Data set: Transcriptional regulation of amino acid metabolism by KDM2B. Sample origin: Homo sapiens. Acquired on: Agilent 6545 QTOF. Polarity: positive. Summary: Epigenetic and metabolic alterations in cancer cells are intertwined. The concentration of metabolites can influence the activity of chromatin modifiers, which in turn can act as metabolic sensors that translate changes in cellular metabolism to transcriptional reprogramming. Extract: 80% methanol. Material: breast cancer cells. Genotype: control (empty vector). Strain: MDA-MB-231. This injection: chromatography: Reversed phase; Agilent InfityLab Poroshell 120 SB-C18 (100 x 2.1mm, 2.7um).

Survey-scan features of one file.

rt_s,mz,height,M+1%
1101,474.449,2.2e5,-
1102,270.278,3.9e5,-
1102,341.267,1.8e5,-
1102,328.320,1.7e5,-
1102,283.262,1.0e6,24
1102,532.438,9.2e5,-
1102,586.548,4.9e5,-
1102,300.289,3.2e5,-
1102,515.413,2.8e5,-
1102,439.432,1.7e5,-
1102,278.159,1.7e5,-
1102,558.470,1.6e5,-
1103,456.467,4.9e5,-
1103,216.195,2.6e5,-
1103,450.448,1.6e5,-
1103,320.315,1.5e5,-
1104,117.091,2.2e5,-
1104,547.398,6.2e5,-
1104,136.112,3.3e5,-
1106,380.369,4.4e5,-
1106,308.294,4.4e5,29
1106,83.061,2.7e5,-
1106,408.367,2.2e5,-
1106,278.969,2.2e5,-
1106,167.982,1.5e5,-
1106,246.943,2.6e5,-
1107,94.065,4.5e5,-
1107,396.406,1.9e5,-
1108,174.127,6.7e5,-
1108,195.101,2.0e5,-
1108,139.123,1.6e5,-
1108,443.454,1.5e5,-
1108,135.032,6.4e5,-
1108,129.979,4.7e5,-
1108,134.035,2.3e5,-
1111,162.005,1.6e5,-
1112,374.325,5.0e5,-
1112,213.184,3.1e5,-
1113,373.376,2.2e5,-
1114,138.983,2.2e5,-
1115,84.960,7.3e5,-
1115,358.239,2.5e5,-
1115,100.076,9.4e5,-
1115,103.007,5.8e5,-
1115,125.986,5.2e5,-
1116,209.033,1.6e5,-
1117,177.007,7.3e5,-
1117,190.038,2.3e5,-
1117,158.012,1.4e6,-
1117,153.005,5.3e5,-
1118,120.979,9.5e5,-
1118,121.987,3.4e5,-
1118,144.980,2.2e5,-
1119,199.010,6.3e5,6
1120,195.017,1.9e5,-
1121,174.975,4.4e5,-
1122,168.980,7.7e5,-
1123,113.000,1.8e5,-
1125,131.961,3.9e5,-
1126,172.978,7.2e5,-
1126,294.941,5.5e5,-
1126,117.102,3.6e5,-
1128,136.021,2.7e5,-
1130,128.979,2.8e5,-
1131,262.915,5.7e5,-
1131,91.056,4.6e5,-
1131,152.008,3.2e5,-
1131,129.138,2.4e5,-
1131,126.981,5.3e5,-
1131,219.185,1.9e5,-
1131,161.997,1.7e5,-
1132,141.050,2.8e5,-
1133,192.979,9.2e5,-
1133,100.112,7.7e5,-
1133,133.959,1.9e5,-
1135,160.005,1.2e6,-
1135,127.979,1.1e6,-
1135,130.963,4.5e5,-
1135,218.165,3.1e5,-
1136,165.987,9.8e5,-
1136,171.989,3.9e5,-
1136,139.054,3.8e5,-
1136,146.974,2.3e5,-
1137,186.981,3.8e5,-
1138,154.955,1.2e6,-
1138,278.888,6.4e5,-
1138,156.952,3.9e5,-
1138,300.885,1.7e5,-
1139,98.984,1.4e6,-
1139,143.154,7.0e5,-
1139,231.185,2.2e5,-
1139,210.196,1.9e5,-
1139,205.169,1.7e5,-
1141,192.008,7.5e5,-
1142,310.914,9.3e5,-
1142,117.139,6.4e5,-
1142,192.157,3.3e5,-
1142,398.878,2.8e5,-
1143,160.990,4.9e5,-
1143,193.169,2.5e5,-
1144,205.987,8.4e5,-
1144,153.033,2.6e5,-
1144,246.196,2.0e5,-
1144,399.379,1.6e5,-
1146,145.169,4.9e5,-
1146,399.129,3.4e5,-
1146,239.992,2.1e5,-
1147,182.023,8.9e5,-
1147,295.927,4.8e5,-
1147,194.117,3.9e5,-
1147,119.980,2.1e5,-
1148,188.211,2.3e5,-
1151,127.034,3.0e5,-
1151,90.092,2.4e5,-
1153,145.989,2.9e5,-
1155,149.997,3.1e5,-
1155,125.039,4.1e5,-
1156,88.969,1.9e5,-
1158,123.055,4.4e5,-
1163,100.076,4.5e5,-
1163,136.061,2.1e5,-
1165,309.906,3.2e5,-
1165,281.911,1.6e5,-
1166,119.987,2.1e5,-
1166,194.007,5.2e5,-
1166,185.974,3.8e5,-
1169,294.919,7.7e5,-
1169,272.916,2.7e5,-
1169,100.076,4.3e5,-
1169,182.995,1.8e5,-
1174,308.898,2.6e5,-
1176,205.003,3.5e5,-
1180,171.033,6.3e5,-
1180,100.112,4.5e5,-
1180,130.987,2.3e5,-
1180,280.903,2.0e5,-
1181,104.107,5.5e5,-
1181,271.908,1.9e5,-
1184,172.032,6.2e5,-
1184,136.021,3.0e5,-
1184,168.007,2.3e5,-
1184,158.096,1.9e5,-
1204,158.154,1.8e5,-
1204,197.006,1.7e5,-
1217,159.112,1.1e6,-
1223,178.963,6.3e5,-
1229,159.013,9.9e5,-
1246,90.092,1.9e5,-
1261,182.984,1.8e5,-
1262,162.968,1.7e5,-
1263,90.055,2.0e5,-
1273,100.112,3.7e5,-
1281,162.991,1.8e5,-
1285,158.154,1.6e5,-
1285,90.092,1.9e5,-
1286,162.968,1.8e5,-
1291,136.062,1.9e5,-
1297,113.964,2.0e5,-
1302,162.991,1.8e5,-
1303,136.021,2.4e5,-
1318,90.055,2.2e5,-
1341,136.062,2.0e5,-
1353,90.055,2.2e5,-
1355,136.021,2.3e5,-
1371,149.012,2.3e5,-
1376,136.061,2.0e5,-
1381,136.989,4.1e5,-
1382,136.953,4.4e5,-
1382,136.021,2.3e5,-
1388,149.096,1.5e5,14
1388,148.976,2.2e5,-
1410,136.021,2.0e5,-
1413,136.062,2.0e5,-
1417,149.012,2.3e5,-
1417,136.021,2.0e5,-
1421,99.044,1.7e5,-
1432,98.984,1.9e5,-
1433,136.021,2.0e5,-
1434,149.012,2.3e5,-
1446,99.044,1.8e5,-
1453,98.984,1.8e5,-
1453,136.061,1.8e5,-
1462,136.021,2.0e5,-
1465,136.061,2.0e5,-
1479,136.021,2.2e5,-
1487,90.055,1.9e5,-
1487,99.044,1.9e5,-
1500,98.984,1.7e5,-
1502,99.044,2.0e5,-
1504,136.061,1.9e5,-
1524,104.107,3.7e5,-
1528,136.021,2.1e5,-
1533,98.984,1.8e5,-
1538,136.062,2.0e5,-
1539,99.044,1.8e5,-
1547,98.984,1.8e5,-
1556,98.984,1.6e5,-
1563,136.021,2.0e5,-
1568,99.044,1.8e5,-
1591,98.984,1.8e5,-
1621,136.061,1.8e5,-
1626,99.044,1.8e5,-
1634,136.021,1.9e5,-
1669,136.062,1.8e5,-
1674,99.044,1.7e5,-
1689,104.107,3.1e5,-
1689,136.021,2.8e5,-
1693,158.096,1.8e5,-
1704,104.107,2.8e5,-
1722,104.071,1.9e5,-
1725,104.107,2.6e5,-
1788,104.107,2.6e5,-
1792,104.071,1.8e5,-
